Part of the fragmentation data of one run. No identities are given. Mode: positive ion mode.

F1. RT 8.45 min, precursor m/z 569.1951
mz | Relative intensity
:-: | :-:
269.1367 | 2
357.0725 | 2
358.0714 | 1
511.3640 | 1
567.3338 | 1
567.3922 | 3
569.1956 | 100

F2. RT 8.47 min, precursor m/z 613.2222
mz | Relative intensity
:-: | :-:
97.0679 | 1
315.1013 | 1
317.1776 | 1
357.0737 | 2
358.0726 | 1
409.3519 | 1
427.3672 | 3
428.3671 | 1
459.2821 | 1
505.2892 | 1
610.3489 | 1
611.3470 | 1
611.4193 | 7
613.2224 | 100

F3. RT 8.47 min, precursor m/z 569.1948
mz | Relative intensity
:-: | :-:
109.1052 | 1
195.0643 | 1
269.1450 | 2
357.0760 | 2
549.3199 | 2
566.3835 | 1
567.3916 | 4
569.1962 | 100

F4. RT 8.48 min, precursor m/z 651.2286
mz | Relative intensity
:-: | :-:
309.2831 | 34
310.2862 | 7
337.1093 | 100
338.1122 | 22
339.1170 | 3
355.0728 | 4
649.4546 | 3

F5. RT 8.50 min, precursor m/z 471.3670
mz | Relative intensity
:-: | :-:
81.0711 | 4
95.0860 | 5
109.1021 | 7
121.1038 | 7
123.1197 | 5
135.1199 | 5
147.1194 | 5
161.1355 | 5
189.1641 | 4
245.2286 | 5
425.3455 | 8
453.3388 | 10
469.3628 | 16
471.3714 | 100

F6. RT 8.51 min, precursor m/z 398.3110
mz | Relative intensity
:-: | :-:
105.0718 | 2
123.1178 | 3
133.1038 | 4
135.1196 | 3
143.0749 | 4
145.1037 | 4
146.1061 | 3
147.1178 | 4
157.1035 | 3
159.1228 | 3
160.0788 | 3
188.0737 | 9
395.3734 | 4
398.3109 | 100

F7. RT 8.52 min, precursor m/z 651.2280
mz | Relative intensity
:-: | :-:
309.2825 | 16
337.1089 | 100
338.1133 | 20

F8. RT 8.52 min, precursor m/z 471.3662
mz | Relative intensity
:-: | :-:
95.0879 | 10
109.1010 | 7
121.1020 | 11
133.1021 | 8
135.1162 | 5
149.1318 | 6
189.1664 | 5
204.1858 | 5
205.1232 | 5
245.1586 | 5
247.1538 | 5
469.3389 | 23
469.3667 | 28
471.3690 | 100

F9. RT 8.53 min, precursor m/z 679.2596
mz | Relative intensity
:-: | :-:
309.2832 | 3
337.1093 | 41
338.1141 | 9
365.1405 | 100
366.1453 | 18
367.1438 | 3
677.4396 | 7

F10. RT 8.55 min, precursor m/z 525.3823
mz | Relative intensity
:-: | :-:
211.0963 | 2
313.2758 | 1
522.3654 | 1
523.3666 | 21
525.3818 | 100

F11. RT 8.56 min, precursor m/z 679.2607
mz | Relative intensity
:-: | :-:
337.1077 | 49
338.1115 | 10
365.1406 | 100
366.1425 | 20
367.1491 | 4
677.4428 | 5

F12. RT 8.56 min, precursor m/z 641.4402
mz | Relative intensity
:-: | :-:
117.0932 | 5
157.1246 | 2
189.1666 | 2
249.1898 | 2
283.2692 | 2
305.1607 | 2
331.2112 | 2
337.1107 | 2
389.2544 | 2
638.4187 | 2
638.4752 | 2
639.4056 | 4
639.4465 | 6
641.4424 | 100

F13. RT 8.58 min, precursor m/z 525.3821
mz | Relative intensity
:-: | :-:
125.0975 | 4
211.0972 | 13
251.0627 | 3
267.1238 | 4
313.2752 | 9
522.3563 | 10
522.6069 | 3
523.3658 | 77
525.3813 | 100

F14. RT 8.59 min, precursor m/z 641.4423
mz | Relative intensity
:-: | :-:
117.0928 | 3
125.0986 | 1
175.1351 | 2
227.1311 | 3
305.1606 | 2
389.2540 | 2
447.2954 | 2
455.3439 | 2
505.3474 | 2
621.4309 | 1
638.4286 | 2
639.3414 | 1
639.4548 | 2
641.4427 | 100

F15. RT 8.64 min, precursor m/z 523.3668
mz | Relative intensity
:-: | :-:
521.3544 | 20
523.3669 | 100

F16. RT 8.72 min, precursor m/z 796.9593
mz | Relative intensity
:-: | :-:
126.0571 | 24
138.0569 | 21
144.0678 | 15
168.0669 | 13
186.0780 | 40
204.0881 | 100
205.0912 | 12
252.2725 | 7
264.2715 | 33
265.2740 | 6
366.1436 | 15
518.4999 | 16
536.5121 | 18
537.5114 | 7

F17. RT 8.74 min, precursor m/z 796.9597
mz | Relative intensity
:-: | :-:
126.0564 | 31
138.0566 | 19
144.0665 | 12
168.0664 | 12
186.0774 | 42
204.0888 | 100
205.0907 | 12
264.2711 | 30
337.1074 | 7
366.1410 | 11
518.4989 | 16
520.5110 | 7
536.5095 | 16
537.5167 | 7

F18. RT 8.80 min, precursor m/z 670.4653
mz | Relative intensity
:-: | :-:
117.0932 | 3
157.1051 | 2
175.1329 | 2
255.1615 | 1
331.2136 | 2
389.2552 | 2
447.2974 | 2
505.3448 | 1
563.3762 | 2
621.4223 | 2
667.4581 | 1
667.5165 | 5
668.5231 | 2
670.4664 | 100

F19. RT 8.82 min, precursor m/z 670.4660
mz | Relative intensity
:-: | :-:
117.0928 | 4
175.1348 | 1
186.1273 | 1
233.1774 | 1
313.2008 | 1
389.2553 | 2
407.2115 | 3
447.3006 | 2
505.3400 | 1
563.3824 | 1
621.4258 | 2
667.5200 | 3
668.5225 | 2
670.4651 | 100

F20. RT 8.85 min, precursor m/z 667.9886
mz | Relative intensity
:-: | :-:
115.0775 | 28
117.0929 | 100
157.1055 | 32
175.1346 | 79
186.1279 | 26
233.1783 | 47
337.1061 | 30
371.2442 | 22
389.2563 | 65
447.2999 | 60
505.3445 | 53
621.4310 | 57
622.4312 | 34
665.5007 | 99

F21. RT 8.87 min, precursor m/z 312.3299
mz | Relative intensity
:-: | :-:
71.0524 | 1
88.0777 | 16
105.0350 | 15
149.0611 | 32
150.0643 | 2
270.2870 | 1
310.3087 | 3
312.3304 | 100

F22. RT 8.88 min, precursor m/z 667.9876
mz | Relative intensity
:-: | :-:
115.0768 | 47
117.0927 | 47
157.1246 | 18
175.1347 | 20
215.0229 | 32
331.2096 | 19
389.2613 | 25
447.2962 | 34
505.3397 | 33
563.3843 | 23
621.4264 | 25
664.4584 | 27
665.4063 | 21
665.5031 | 100

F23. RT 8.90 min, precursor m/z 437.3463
mz | Relative intensity
:-: | :-:
95.0865 | 1
121.1031 | 1
123.1179 | 1
137.1348 | 1
149.0988 | 1
173.1355 | 1
213.1298 | 1
215.1456 | 1
231.1419 | 1
281.1917 | 1
287.2365 | 1
419.3353 | 4
420.3373 | 1
437.3462 | 100

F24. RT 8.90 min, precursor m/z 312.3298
mz | Relative intensity
:-: | :-:
88.0776 | 17
105.0358 | 20
135.0829 | 5
149.0614 | 71
150.0660 | 4
310.3163 | 4
312.3302 | 100

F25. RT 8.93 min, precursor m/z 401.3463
mz | Relative intensity
:-: | :-:
81.0730 | 7
95.0875 | 15
109.1025 | 10
135.1172 | 10
145.1040 | 6
157.1034 | 10
159.1178 | 13
163.1136 | 7
175.1134 | 20
365.3250 | 13
383.3366 | 28
384.3362 | 6
399.3130 | 14
401.3454 | 100

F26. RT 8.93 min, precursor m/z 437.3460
mz | Relative intensity
:-: | :-:
95.0868 | 4
121.1021 | 4
123.1168 | 5
135.1183 | 6
137.1346 | 4
149.0973 | 6
149.1348 | 4
177.1652 | 5
189.1654 | 5
233.1926 | 6
235.1719 | 7
287.2391 | 15
423.3699 | 5
437.3454 | 100

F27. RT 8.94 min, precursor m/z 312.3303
mz | Relative intensity
:-: | :-:
88.0765 | 6
105.0136 | 3
105.0352 | 24
109.1044 | 3
116.9724 | 6
135.0836 | 9
139.9887 | 5
149.0616 | 69
175.1552 | 3
310.3147 | 3
312.3292 | 100

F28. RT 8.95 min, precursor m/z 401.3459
mz | Relative intensity
:-: | :-:
81.0735 | 9
95.0866 | 24
105.0715 | 9
107.0872 | 9
109.1010 | 11
147.1176 | 11
157.1022 | 11
159.1181 | 21
175.1124 | 19
365.3251 | 16
383.3340 | 29
384.3380 | 10
399.3086 | 27
401.3459 | 100

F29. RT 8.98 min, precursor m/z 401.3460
mz | Relative intensity
:-: | :-:
81.0729 | 17
95.0864 | 32
109.1027 | 15
135.1209 | 14
145.1022 | 20
157.1033 | 12
159.1174 | 26
163.1144 | 12
173.1321 | 13
175.1153 | 25
365.3232 | 16
383.3370 | 21
399.3113 | 69
401.3448 | 100

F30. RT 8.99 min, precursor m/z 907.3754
mz | Relative intensity
:-: | :-:
133.0872 | 1
147.0482 | 5
191.0748 | 1
359.0324 | 4
360.0314 | 4
361.0309 | 4
362.0310 | 1
429.0918 | 3
430.0923 | 5
431.0901 | 9
432.0902 | 3
433.0877 | 1
904.4181 | 1
907.3730 | 100

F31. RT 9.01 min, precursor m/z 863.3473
mz | Relative intensity
:-: | :-:
133.0867 | 1
145.0692 | 2
147.0485 | 4
191.0753 | 1
359.0321 | 2
360.0317 | 4
361.0321 | 3
429.0939 | 3
430.0914 | 4
431.0905 | 6
432.0924 | 2
433.0940 | 1
860.3912 | 1
863.3464 | 100

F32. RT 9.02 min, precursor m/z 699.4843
mz | Relative intensity
:-: | :-:
117.0931 | 3
157.1048 | 2
175.1348 | 3
331.2162 | 1
389.2519 | 2
447.2969 | 3
505.3418 | 2
563.3856 | 3
621.4241 | 2
622.4323 | 1
679.4714 | 1
696.4716 | 1
697.4804 | 2
699.4863 | 100

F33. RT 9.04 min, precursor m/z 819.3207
mz | Relative intensity
:-: | :-:
145.0687 | 1
147.0491 | 6
191.0772 | 1
204.0890 | 1
359.0331 | 2
360.0343 | 3
361.0272 | 3
362.0325 | 1
429.0943 | 1
430.0932 | 3
431.0912 | 4
432.0909 | 2
817.5828 | 1
819.3211 | 100

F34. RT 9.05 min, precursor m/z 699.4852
mz | Relative intensity
:-: | :-:
117.0920 | 2
157.1247 | 1
175.1343 | 3
233.1762 | 2
313.1995 | 1
331.2131 | 2
389.2537 | 3
447.3003 | 3
505.3372 | 2
563.3829 | 2
564.3901 | 1
621.4224 | 2
679.4711 | 2
699.4858 | 100

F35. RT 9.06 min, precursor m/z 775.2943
mz | Relative intensity
:-: | :-:
145.0692 | 1
147.0486 | 2
184.0752 | 1
357.0740 | 1
359.0289 | 1
360.0336 | 1
361.0309 | 2
362.0298 | 1
429.0923 | 1
430.0957 | 1
431.0938 | 2
432.0888 | 1
773.5355 | 1
775.2938 | 100

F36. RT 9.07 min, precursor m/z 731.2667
mz | Relative intensity
:-: | :-:
145.0703 | 1
184.0735 | 1
360.0314 | 1
361.0317 | 1
431.0907 | 1
432.0965 | 1
729.5262 | 1
731.2672 | 100

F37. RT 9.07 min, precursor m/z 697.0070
mz | Relative intensity
:-: | :-:
115.0772 | 40
117.0933 | 74
157.1042 | 44
175.1360 | 51
215.1476 | 31
331.2105 | 45
389.2511 | 53
447.2984 | 50
505.3415 | 61
563.3818 | 42
693.4633 | 100
694.2979 | 33
694.4678 | 94
695.4660 | 58

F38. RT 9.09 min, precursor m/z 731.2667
mz | Relative intensity
:-: | :-:
145.0700 | 1
147.0667 | 1
184.0747 | 3
264.2713 | 1
360.0341 | 1
361.0330 | 1
430.0963 | 1
431.0930 | 1
432.0922 | 1
728.5040 | 2
729.0102 | 1
729.5145 | 1
731.2674 | 100

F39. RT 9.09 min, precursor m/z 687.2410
mz | Relative intensity
:-: | :-:
115.0758 | 4
117.0917 | 2
175.1344 | 1
233.1777 | 1
311.1861 | 1
387.2386 | 2
389.2556 | 1
445.2801 | 1
447.3004 | 2
503.3256 | 1
505.3424 | 1
563.3871 | 1
679.4678 | 1
687.2407 | 100

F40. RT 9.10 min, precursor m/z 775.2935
mz | Relative intensity
:-: | :-:
145.0699 | 1
147.0485 | 2
184.0768 | 2
359.0320 | 2
360.0290 | 1
361.0315 | 2
362.0280 | 1
430.0804 | 1
431.0957 | 2
771.5602 | 2
772.5330 | 1
773.5124 | 3
773.5398 | 3
775.2939 | 100

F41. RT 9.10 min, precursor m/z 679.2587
mz | Relative intensity
:-: | :-:
117.0922 | 3
145.0682 | 3
175.1353 | 5
189.0958 | 4
337.1073 | 42
338.1103 | 9
359.0302 | 7
365.1398 | 100
366.1434 | 18
367.1483 | 4
429.0912 | 5
677.4564 | 8

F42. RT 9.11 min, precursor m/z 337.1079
mz | Relative intensity
:-: | :-:
298.3158 | 15
337.1087 | 100

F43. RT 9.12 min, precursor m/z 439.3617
mz | Relative intensity
:-: | :-:
95.0875 | 4
109.1027 | 7
121.1041 | 4
135.1180 | 5
137.1332 | 5
149.0992 | 5
149.1337 | 4
163.1487 | 5
187.0786 | 5
233.1909 | 3
287.2391 | 6
301.2194 | 4
421.3587 | 6
439.3610 | 100

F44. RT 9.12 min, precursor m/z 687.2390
mz | Relative intensity
:-: | :-:
115.0766 | 13
117.0916 | 3
233.1792 | 2
311.1851 | 2
329.1947 | 2
387.2408 | 3
445.2858 | 2
503.3208 | 3
561.3652 | 2
563.3817 | 2
684.4572 | 6
684.9700 | 6
685.4648 | 3
687.2394 | 100

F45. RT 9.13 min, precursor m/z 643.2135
mz | Relative intensity
:-: | :-:
101.0596 | 3
125.0995 | 4
189.1168 | 5
227.1314 | 5
313.2762 | 5
317.1742 | 2
369.2314 | 5
387.2430 | 6
455.3772 | 2
484.3697 | 2
625.4709 | 5
640.3956 | 2
641.4652 | 8
643.2131 | 100

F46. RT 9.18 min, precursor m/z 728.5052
mz | Relative intensity
:-: | :-:
117.0912 | 3
175.1346 | 3
389.2528 | 3
447.3004 | 3
505.3409 | 3
563.3805 | 3
621.4279 | 3
724.9781 | 7
725.5023 | 14
725.8356 | 8
726.1736 | 10
726.5113 | 5
726.8475 | 2
728.5071 | 100

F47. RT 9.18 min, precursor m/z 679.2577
mz | Relative intensity
:-: | :-:
337.1078 | 51
338.1111 | 10
365.1396 | 100
366.1428 | 22
677.4697 | 4

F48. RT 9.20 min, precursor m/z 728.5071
mz | Relative intensity
:-: | :-:
117.0929 | 4
175.1346 | 3
313.2004 | 2
389.2565 | 3
447.2947 | 3
505.3391 | 4
563.3809 | 3
621.4250 | 3
724.9769 | 4
725.5035 | 10
725.8382 | 7
726.1730 | 7
726.5029 | 4
728.5063 | 100

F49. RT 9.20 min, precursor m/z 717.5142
mz | Relative intensity
:-: | :-:
115.0765 | 35
117.0926 | 100
157.1051 | 47
157.1220 | 40
175.1347 | 95
184.0751 | 38
233.1761 | 42
313.2017 | 40
389.2554 | 77
447.2981 | 80
505.3376 | 88
563.3828 | 62
621.4241 | 60
679.4670 | 56

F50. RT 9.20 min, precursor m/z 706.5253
mz | Relative intensity
:-: | :-:
87.0467 | 28
99.0814 | 20
108.0873 | 56
115.0773 | 20
117.0925 | 62
137.1077 | 25
157.1235 | 33
175.1348 | 47
184.0760 | 15
233.1771 | 25
365.1398 | 100
366.1422 | 18
702.9610 | 28
703.4668 | 29

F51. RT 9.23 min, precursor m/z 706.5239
mz | Relative intensity
:-: | :-:
87.0461 | 25
99.0823 | 35
108.0873 | 34
115.0765 | 26
117.0923 | 69
137.1093 | 18
157.1247 | 36
175.1339 | 60
184.0749 | 14
233.1757 | 29
365.1385 | 100
366.1398 | 20
702.9638 | 22
703.4650 | 24

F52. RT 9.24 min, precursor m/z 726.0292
mz | Relative intensity
:-: | :-:
117.0925 | 83
157.1068 | 46
157.1210 | 43
175.1358 | 83
186.1258 | 41
331.2113 | 44
389.2545 | 90
447.2962 | 100
505.3391 | 74
563.3827 | 78
621.4208 | 89
679.4666 | 53
723.4016 | 81
724.4721 | 83

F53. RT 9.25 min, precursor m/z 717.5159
mz | Relative intensity
:-: | :-:
115.0768 | 63
117.0928 | 100
157.1049 | 31
157.1221 | 32
175.1337 | 74
186.1242 | 37
233.1756 | 48
331.2105 | 41
389.2539 | 75
447.2967 | 97
505.3379 | 72
563.3824 | 73
621.4246 | 53
679.4635 | 42

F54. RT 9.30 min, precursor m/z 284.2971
mz | Relative intensity
:-: | :-:
69.0729 | 9
70.0673 | 8
83.0887 | 5
84.0808 | 6
98.0997 | 4
115.9643 | 5
210.8854 | 6
228.8961 | 9
230.8942 | 5
233.9008 | 9
256.8886 | 6
266.2876 | 20
267.2966 | 4
284.2981 | 100

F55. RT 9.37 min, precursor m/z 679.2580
mz | Relative intensity
:-: | :-:
184.0753 | 12
337.1079 | 42
338.1119 | 11
365.1392 | 100
366.1413 | 24
677.4650 | 4

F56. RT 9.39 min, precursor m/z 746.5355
mz | Relative intensity
:-: | :-:
115.0774 | 41
117.0919 | 100
157.1038 | 32
175.1340 | 67
186.1255 | 37
233.1766 | 40
331.2119 | 30
389.2555 | 78
447.2974 | 90
505.3399 | 71
563.3843 | 63
621.4257 | 51
679.4637 | 52
737.5079 | 42

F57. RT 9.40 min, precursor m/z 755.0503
mz | Relative intensity
:-: | :-:
117.0931 | 100
157.1049 | 45
157.1218 | 38
175.1335 | 82
186.1246 | 50
233.1774 | 65
389.2533 | 96
447.2955 | 89
448.2972 | 32
505.3398 | 94
563.3787 | 54
621.4267 | 85
679.4653 | 61
737.5075 | 41

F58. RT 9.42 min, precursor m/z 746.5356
mz | Relative intensity
:-: | :-:
115.0771 | 41
117.0926 | 100
157.1044 | 39
157.1231 | 38
175.1346 | 93
186.1252 | 37
233.1777 | 50
389.2535 | 96
447.2959 | 76
505.3391 | 100
563.3824 | 60
621.4251 | 69
679.4636 | 48
737.5115 | 42

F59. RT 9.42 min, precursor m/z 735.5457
mz | Relative intensity
:-: | :-:
108.0875 | 12
117.0922 | 18
175.1342 | 12
233.1761 | 10
264.2698 | 19
272.2601 | 10
282.2810 | 65
283.2846 | 11
300.2919 | 26
536.5071 | 21
554.5190 | 100
555.5226 | 40
572.5295 | 55
573.5342 | 20

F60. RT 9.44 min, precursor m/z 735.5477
mz | Relative intensity
:-: | :-:
108.0869 | 16
115.0765 | 9
117.0923 | 15
175.1350 | 14
264.2722 | 21
265.2571 | 11
282.2817 | 63
283.2845 | 13
300.2924 | 30
536.5079 | 22
554.5201 | 100
555.5225 | 34
572.5299 | 40
573.5347 | 18

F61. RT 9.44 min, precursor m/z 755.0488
mz | Relative intensity
:-: | :-:
115.0773 | 41
117.0921 | 100
157.1046 | 41
157.1236 | 48
175.1346 | 79
186.1266 | 58
233.1772 | 46
389.2542 | 77
447.2983 | 96
505.3386 | 85
563.3803 | 96
621.4233 | 76
679.4703 | 47
737.5074 | 40

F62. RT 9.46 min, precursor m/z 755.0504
mz | Relative intensity
:-: | :-:
115.0762 | 34
117.0926 | 78
157.1033 | 39
157.1224 | 29
175.1346 | 62
186.1268 | 60
233.1758 | 39
389.2546 | 71
447.2971 | 100
505.3386 | 77
563.3795 | 61
621.4222 | 51
679.4644 | 51
737.5062 | 43

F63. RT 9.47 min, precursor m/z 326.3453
mz | Relative intensity
:-: | :-:
116.9726 | 19
139.9900 | 18
141.9854 | 9
161.0951 | 4
233.8987 | 10
235.8956 | 4
256.8932 | 6
261.8932 | 8
314.2355 | 4
326.3439 | 100

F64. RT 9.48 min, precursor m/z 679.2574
mz | Relative intensity
:-: | :-:
184.0747 | 10
337.1068 | 49
338.1100 | 10
365.1385 | 100
366.1433 | 21
367.1450 | 4
677.4645 | 8

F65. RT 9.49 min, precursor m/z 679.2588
mz | Relative intensity
:-: | :-:
184.0753 | 8
337.1060 | 57
338.1107 | 11
365.1388 | 100
366.1413 | 18
677.4711 | 3

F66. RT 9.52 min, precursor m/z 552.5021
mz | Relative intensity
:-: | :-:
109.0674 | 10
262.2547 | 17
263.2406 | 28
277.2177 | 7
280.2664 | 100
281.2692 | 16
282.2821 | 7
298.2762 | 27
299.2815 | 7
314.2687 | 11
509.3193 | 17
534.4908 | 10
549.4346 | 8
550.6283 | 40

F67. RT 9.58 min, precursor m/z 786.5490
mz | Relative intensity
:-: | :-:
117.0923 | 5
157.1055 | 2
157.1234 | 2
175.1330 | 3
186.1251 | 3
233.1776 | 2
389.2543 | 4
447.2984 | 4
505.3391 | 4
563.3813 | 4
621.4202 | 3
679.4696 | 4
737.5049 | 2
786.5483 | 100

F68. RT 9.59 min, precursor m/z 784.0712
mz | Relative intensity
:-: | :-:
99.0804 | 36
117.0914 | 100
157.1041 | 58
175.1337 | 97
186.1254 | 46
233.1758 | 39
389.2556 | 73
447.2961 | 73
505.3380 | 76
563.3785 | 66
564.3859 | 36
621.4230 | 84
679.4651 | 55
737.5054 | 39

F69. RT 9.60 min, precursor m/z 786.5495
mz | Relative intensity
:-: | :-:
99.0819 | 1
117.0930 | 4
175.1339 | 4
186.1259 | 2
233.1761 | 2
331.2107 | 2
389.2551 | 4
447.2972 | 4
505.3401 | 5
563.3815 | 4
621.4258 | 4
679.4647 | 3
737.5061 | 2
786.5483 | 100

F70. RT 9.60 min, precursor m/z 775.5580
mz | Relative intensity
:-: | :-:
99.0819 | 27
117.0921 | 100
157.1052 | 31
157.1230 | 35
175.1339 | 78
233.1756 | 42
331.2123 | 30
389.2542 | 63
447.2960 | 75
505.3400 | 77
563.3831 | 53
621.4231 | 50
679.4670 | 48
737.5069 | 31

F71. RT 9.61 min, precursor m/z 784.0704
mz | Relative intensity
:-: | :-:
115.0768 | 33
117.0922 | 100
157.1064 | 38
157.1232 | 32
175.1334 | 71
186.1249 | 42
233.1759 | 42
389.2546 | 58
447.2992 | 77
505.3388 | 65
563.3806 | 75
621.4215 | 54
679.4620 | 52
737.5078 | 30

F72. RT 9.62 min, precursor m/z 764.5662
mz | Relative intensity
:-: | :-:
87.0459 | 44
99.0813 | 37
108.0873 | 74
115.0760 | 53
117.0920 | 100
137.1065 | 26
157.1239 | 42
159.1407 | 13
166.1299 | 15
175.1351 | 73
184.0733 | 14
233.1778 | 36
291.2184 | 18
367.2669 | 17

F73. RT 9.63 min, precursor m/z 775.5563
mz | Relative intensity
:-: | :-:
99.0819 | 30
115.0766 | 42
117.0919 | 100
157.1230 | 40
175.1338 | 83
233.1762 | 47
313.2026 | 28
389.2541 | 65
447.2965 | 88
505.3392 | 81
563.3806 | 68
621.4237 | 57
679.4664 | 61
737.5059 | 31

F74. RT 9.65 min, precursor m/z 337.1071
mz | Relative intensity
:-: | :-:
337.1070 | 100
337.1993 | 3

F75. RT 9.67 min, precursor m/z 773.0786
mz | Relative intensity
:-: | :-:
115.0767 | 63
117.0916 | 100
157.1232 | 38
175.1337 | 90
233.1758 | 45
331.2117 | 35
389.2545 | 80
447.2965 | 87
505.3376 | 83
563.3799 | 61
621.4219 | 68
679.4643 | 55
737.5078 | 39
771.5261 | 48

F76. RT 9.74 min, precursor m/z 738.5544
mz | Relative intensity
:-: | :-:
184.0754 | 1
409.2723 | 1
467.3163 | 1
496.3344 | 1
563.3729 | 1
583.3978 | 1
735.4994 | 1
736.0138 | 1
736.4371 | 2
736.5085 | 1
736.9297 | 1
738.5551 | 100

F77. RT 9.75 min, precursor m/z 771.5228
mz | Relative intensity
:-: | :-:
87.0459 | 6
115.0754 | 9
117.0924 | 5
157.1254 | 5
175.1337 | 6
389.2553 | 6
447.2899 | 9
505.3363 | 8
563.3821 | 7
679.4686 | 8
680.4704 | 5
737.5060 | 6
769.4355 | 5
771.5230 | 100

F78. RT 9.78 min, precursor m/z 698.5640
mz | Relative intensity
:-: | :-:
184.0740 | 9
252.2690 | 16
264.2704 | 100
265.2744 | 16
282.2809 | 9
506.4987 | 7
518.4988 | 25
519.4986 | 8
520.5136 | 9
536.5080 | 9
622.0309 | 5
695.5504 | 8
696.5451 | 4
698.5671 | 10

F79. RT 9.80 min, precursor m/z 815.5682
mz | Relative intensity
:-: | :-:
117.0925 | 5
157.1037 | 2
157.1235 | 2
175.1348 | 3
186.1256 | 4
389.2553 | 5
447.2974 | 6
505.3399 | 5
563.3828 | 4
621.4257 | 5
679.4691 | 4
737.5081 | 3
795.5532 | 3
815.5692 | 100

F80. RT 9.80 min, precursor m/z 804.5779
mz | Relative intensity
:-: | :-:
115.0758 | 24
117.0922 | 100
157.1223 | 52
175.1340 | 76
186.1273 | 35
233.1758 | 51
389.2538 | 74
447.2974 | 95
505.3385 | 75
563.3810 | 56
621.4259 | 58
679.4645 | 61
737.5098 | 42
795.5523 | 30

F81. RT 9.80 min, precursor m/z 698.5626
mz | Relative intensity
:-: | :-:
184.0758 | 18
252.2701 | 16
253.2710 | 6
264.2704 | 100
265.2732 | 25
272.2605 | 8
282.2816 | 11
518.4968 | 23
519.5032 | 9
520.5106 | 6
536.5065 | 8
622.0239 | 6
695.5434 | 11
698.5613 | 12

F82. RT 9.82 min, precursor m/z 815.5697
mz | Relative intensity
:-: | :-:
117.0924 | 4
157.1051 | 2
175.1342 | 3
186.1256 | 4
331.2114 | 2
389.2530 | 4
447.2966 | 7
505.3395 | 5
563.3800 | 4
621.4238 | 4
679.4656 | 4
737.5073 | 3
795.5533 | 2
815.5689 | 100

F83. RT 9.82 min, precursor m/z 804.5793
mz | Relative intensity
:-: | :-:
115.0764 | 36
117.0927 | 100
157.1056 | 26
157.1233 | 39
175.1343 | 80
233.1752 | 45
371.2443 | 25
389.2524 | 69
447.2949 | 94
505.3383 | 61
563.3815 | 59
621.4222 | 57
679.4648 | 41
737.5078 | 48

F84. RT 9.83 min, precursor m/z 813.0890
mz | Relative intensity
:-: | :-:
117.0917 | 97
157.1239 | 49
175.1344 | 88
186.1251 | 70
215.1463 | 39
233.1752 | 37
389.2540 | 84
447.2966 | 79
505.3373 | 100
563.3801 | 87
621.4221 | 89
679.4653 | 79
737.5092 | 39
795.5532 | 48

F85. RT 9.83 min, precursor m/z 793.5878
mz | Relative intensity
:-: | :-:
59.0527 | 8
87.0460 | 41
99.0820 | 32
108.0873 | 62
115.0767 | 40
117.0919 | 100
137.1086 | 34
157.1242 | 34
166.1303 | 13
175.1340 | 93
176.1380 | 10
233.1758 | 46
251.1870 | 12
291.2169 | 12

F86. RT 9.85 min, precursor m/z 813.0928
mz | Relative intensity
:-: | :-:
117.0919 | 99
157.1227 | 52
175.1343 | 65
186.1251 | 65
215.1471 | 41
233.1768 | 50
389.2556 | 87
447.2938 | 99
505.3384 | 100
563.3826 | 100
621.4208 | 81
679.4658 | 82
737.5054 | 65
795.5480 | 57

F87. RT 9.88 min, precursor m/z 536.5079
mz | Relative intensity
:-: | :-:
117.0919 | 12
252.2710 | 25
253.2780 | 9
262.2527 | 18
263.2424 | 10
264.2706 | 100
265.2731 | 23
280.2654 | 54
281.2694 | 20
282.2819 | 37
298.2769 | 38
336.8051 | 16
381.8024 | 25
426.8001 | 11

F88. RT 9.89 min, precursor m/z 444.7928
mz | Relative intensity
:-: | :-:
109.1010 | 39
179.0689 | 62
259.0360 | 47
315.1018 | 100
343.1658 | 36
389.1738 | 99
390.1808 | 23

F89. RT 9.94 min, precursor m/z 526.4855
mz | Relative intensity
:-: | :-:
224.2392 | 24
225.2407 | 7
236.2386 | 100
237.2406 | 19
238.2511 | 4
252.2706 | 37
253.2720 | 9
254.2495 | 13
255.2534 | 5
264.2703 | 99
265.2733 | 18
282.2801 | 12
478.4626 | 6
490.4705 | 11

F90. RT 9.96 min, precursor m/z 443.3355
mz | Relative intensity
:-: | :-:
259.0354 | 4
315.1028 | 4
333.1090 | 5
389.1732 | 4
441.3305 | 5
441.3719 | 4
443.3378 | 100

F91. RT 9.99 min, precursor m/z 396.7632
mz | Relative intensity
:-: | :-:
95.0879 | 51
97.0292 | 61
97.1031 | 52
109.1051 | 54
119.0881 | 71
123.1181 | 80
145.1015 | 100
147.1179 | 58
159.1182 | 94
161.1327 | 47
199.1517 | 63
394.3519 | 77

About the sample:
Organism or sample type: Homo sapiens
Instrument: maXis
Preparation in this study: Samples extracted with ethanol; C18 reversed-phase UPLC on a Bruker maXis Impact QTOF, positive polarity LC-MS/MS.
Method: C18 RP-UPLC maXis Impact positive mode
Material: feces
Clinical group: healthy late preterm infant
